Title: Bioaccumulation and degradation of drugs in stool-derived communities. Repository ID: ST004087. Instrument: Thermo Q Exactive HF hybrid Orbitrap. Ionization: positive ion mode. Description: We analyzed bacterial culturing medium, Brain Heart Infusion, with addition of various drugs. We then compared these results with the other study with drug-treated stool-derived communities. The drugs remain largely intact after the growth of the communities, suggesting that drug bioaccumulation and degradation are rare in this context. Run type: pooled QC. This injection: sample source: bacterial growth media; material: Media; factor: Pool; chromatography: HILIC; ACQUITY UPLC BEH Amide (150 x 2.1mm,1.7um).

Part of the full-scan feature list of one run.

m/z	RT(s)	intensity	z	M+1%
193.059	69	4.9e5	-	-
136.043	69	4.8e5	-	-
213.087	69	8.6e5	-	-
116.107	69	7.7e5	-	-
248.101	69	8.9e5	-	-
233.113	69	7.9e5	-	-
88.113	70	5.3e6	-	-
100.040	70	1.4e6	-	-
312.028	70	1.3e6	-	-
251.176	70	1.2e6	-	-
423.199	70	9.0e5	-	-
213.100	70	7.5e5	-	-
289.155	70	3.9e5	-	-
303.148	70	3.7e5	-	-
166.098	70	3.1e6	-	-
267.078	70	2.0e6	-	-
215.118	70	1.9e6	-	-
307.049	70	1.1e6	-	-
477.118	70	9.7e5	1	24
248.113	70	8.4e5	-	-
271.176	70	5.0e5	-	-
281.186	70	4.0e5	-	-
553.298	70	4.0e5	-	-
283.052	70	3.8e5	-	-
129.066	71	1.0e6	-	-
165.102	71	5.7e5	-	-
250.116	71	4.3e5	-	-
290.153	71	4.1e6	1	12
293.113	71	2.4e6	1	20
181.134	71	2.2e6	-	-
182.101	71	8.1e5	-	-
139.095	71	7.4e5	-	-
61.273	71	6.4e5	-	-
487.230	71	5.0e5	-	-
61.274	71	4.1e5	-	-
541.150	71	4.0e5	-	-
282.120	72	4.3e6	1	12
260.106	72	1.4e6	1	16
263.124	72	1.4e6	-	-
156.113	72	1.0e6	-	-
206.056	72	5.3e5	-	-
376.059	72	5.8e5	-	-
177.139	73	7.3e5	-	-
138.104	73	4.2e5	-	-
150.058	73	4.4e5	-	-
111.092	73	3.8e6	1	8
214.134	73	2.5e6	-	-
298.116	73	2.2e6	1	16
211.108	73	1.9e6	-	-
139.123	73	1.2e6	-	-
321.192	73	9.2e5	-	-
565.567	73	4.0e5	-	-
95.061	73	3.7e5	-	-
259.108	74	4.8e6	-	-
343.206	74	8.3e5	-	-
295.111	74	6.9e5	-	-
231.080	74	5.7e5	-	-
69.033	74	4.5e5	-	-
182.093	74	4.1e5	-	-
278.186	74	4.0e5	-	-
207.149	74	3.9e5	-	-
302.133	74	7.9e5	-	-
81.017	75	3.6e6	-	-
293.140	75	1.1e6	-	-
222.087	75	7.1e5	-	-
127.039	76	1.6e6	-	-
259.129	76	5.9e5	-	-
231.134	76	1.5e6	-	-
239.139	76	1.4e6	-	-
169.058	76	9.4e5	-	-
301.130	76	4.5e6	-	-
166.086	76	3.3e6	1	10
120.081	76	2.4e6	-	-
446.196	76	1.3e6	1	28
239.175	76	1.2e6	-	-
229.138	76	8.4e5	-	-
260.112	76	6.7e5	-	-
207.124	76	6.1e5	-	-
311.074	76	4.5e5	-	-
146.081	76	3.9e5	-	-
342.203	77	4.3e6	-	-
316.187	77	1.3e6	-	-
202.107	77	4.4e5	-	-
235.108	77	4.1e5	-	-
156.066	77	3.9e5	-	-
241.155	78	1.8e6	1	14
195.113	78	1.5e6	1	12
227.011	78	5.9e5	-	-
86.097	78	2.8e6	-	-
224.092	78	6.2e5	-	-
263.105	78	3.8e5	-	-
344.054	78	3.7e5	-	-
144.066	78	6.2e5	-	-
223.144	79	1.9e6	1	14
140.053	79	4.1e5	-	-
198.160	79	1.3e6	1	13
159.092	79	6.1e5	-	-
168.048	79	4.3e5	-	-
170.154	79	4.2e5	-	-
216.906	80	3.8e5	-	-
